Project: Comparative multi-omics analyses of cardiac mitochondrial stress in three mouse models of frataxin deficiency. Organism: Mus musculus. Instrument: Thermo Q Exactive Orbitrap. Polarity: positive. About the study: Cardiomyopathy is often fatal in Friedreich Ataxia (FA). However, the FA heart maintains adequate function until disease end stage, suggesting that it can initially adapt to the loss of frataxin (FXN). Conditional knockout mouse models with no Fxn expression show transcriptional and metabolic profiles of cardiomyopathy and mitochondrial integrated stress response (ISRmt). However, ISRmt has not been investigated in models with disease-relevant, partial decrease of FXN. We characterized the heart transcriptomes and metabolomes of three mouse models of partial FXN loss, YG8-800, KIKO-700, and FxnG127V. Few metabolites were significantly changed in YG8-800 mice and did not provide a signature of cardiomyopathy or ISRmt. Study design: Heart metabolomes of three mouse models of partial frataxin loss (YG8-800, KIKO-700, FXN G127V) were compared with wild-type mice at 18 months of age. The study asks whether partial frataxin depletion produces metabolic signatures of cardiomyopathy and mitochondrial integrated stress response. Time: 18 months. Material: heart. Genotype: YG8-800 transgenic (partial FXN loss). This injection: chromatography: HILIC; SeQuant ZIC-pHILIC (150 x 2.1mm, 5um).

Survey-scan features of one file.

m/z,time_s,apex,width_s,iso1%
705.614,625,1.9e5,4,-
755.089,625,8.2e4,11,-
83.453,625,6.0e4,6,-
630.072,626,3.0e5,8,-
204.123,626,2.8e5,30,-
128.012,626,2.7e5,11,-
130.022,626,2.6e5,12,-
168.045,626,2.2e5,11,-
144.045,626,2.2e5,13,-
447.346,626,1.1e5,15,-
392.287,626,8.2e4,15,-
132.102,627,3.0e5,203,-
219.097,627,2.7e5,13,-
397.123,627,2.2e5,11,-
228.232,627,9.5e4,16,-
110.007,627,9.4e4,9,-
122.096,627,8.5e4,12,-
82.048,627,6.7e4,42,-
82.052,628,2.1e5,138,-
95.060,629,4.9e5,256,-
126.005,629,4.4e5,14,-
959.670,629,2.1e5,5,-
95.024,629,7.6e4,16,-
74.023,629,7.3e4,8,-
216.063,630,4.7e5,9,-
129.065,630,4.5e5,25,-
668.188,630,4.1e5,6,-
793.203,630,3.6e5,7,-
202.122,630,1.7e5,25,-
229.227,630,1.7e5,12,-
158.096,632,4.4e5,41,-
96.044,632,1.4e5,11,-
593.415,632,1.4e5,5,-
418.159,632,6.6e4,9,-
161.128,633,3.1e5,12,-
380.112,633,3.1e5,9,-
397.124,633,1.8e5,9,-
174.128,633,1.6e5,14,-
112.039,633,1.6e5,14,-
147.510,633,1.5e5,6,-
918.216,633,1.5e5,7,-
131.162,633,1.2e5,20,-
131.081,633,1.1e5,15,-
194.117,634,2.1e5,434,-
85.052,634,1.6e5,6,-
75.031,634,1.3e5,6,-
773.077,635,3.0e5,7,-
206.077,635,1.9e5,22,-
759.131,635,1.3e5,10,-
144.982,635,9.8e4,7,-
112.050,635,9.5e4,36,-
775.072,635,8.2e4,6,-
190.118,635,8.0e4,7,-
290.134,636,2.9e5,10,-
359.192,636,1.9e5,10,-
544.102,636,1.5e5,11,-
151.096,636,1.3e5,35,-
164.128,636,1.2e5,17,-
565.156,636,1.1e5,6,-
124.039,636,1.1e5,16,-
151.047,636,1.0e5,8,-
794.129,636,9.7e4,10,-
354.284,636,7.8e4,12,-
102.066,636,7.3e4,19,-
279.093,636,6.3e4,4,-
124.087,638,4.6e5,416,-
247.166,638,4.4e5,218,-
86.060,638,2.3e5,12,-
87.044,638,2.0e5,11,-
509.103,638,1.9e5,8,-
274.091,638,1.5e5,11,-
99.055,638,1.2e5,19,-
419.087,638,1.2e5,6,-
199.180,638,8.9e4,18,-
276.166,638,8.2e4,11,-
225.053,638,7.2e4,13,-
122.096,638,6.6e4,15,-
810.132,638,5.9e4,8,-
126.102,638,5.3e4,12,-
118.061,639,3.2e5,5,-
343.164,639,1.3e5,16,-
185.032,639,1.3e5,8,-
181.028,639,9.5e4,18,-
422.045,639,9.1e4,6,-
315.127,639,8.8e4,7,-
292.102,639,8.7e4,8,-
239.102,639,7.9e4,16,-
358.197,639,7.5e4,17,-
294.073,639,7.1e4,6,-
143.081,639,6.3e4,11,-
337.142,639,6.0e4,7,-
221.111,639,5.7e4,16,-
227.139,639,5.7e4,9,-
165.113,639,5.5e4,12,-
222.055,639,5.1e4,10,-
781.114,639,5.0e4,6,-
186.185,639,5.0e4,18,-
634.118,639,4.8e4,6,-
225.071,639,4.4e4,11,-
530.158,639,4.0e4,5,-
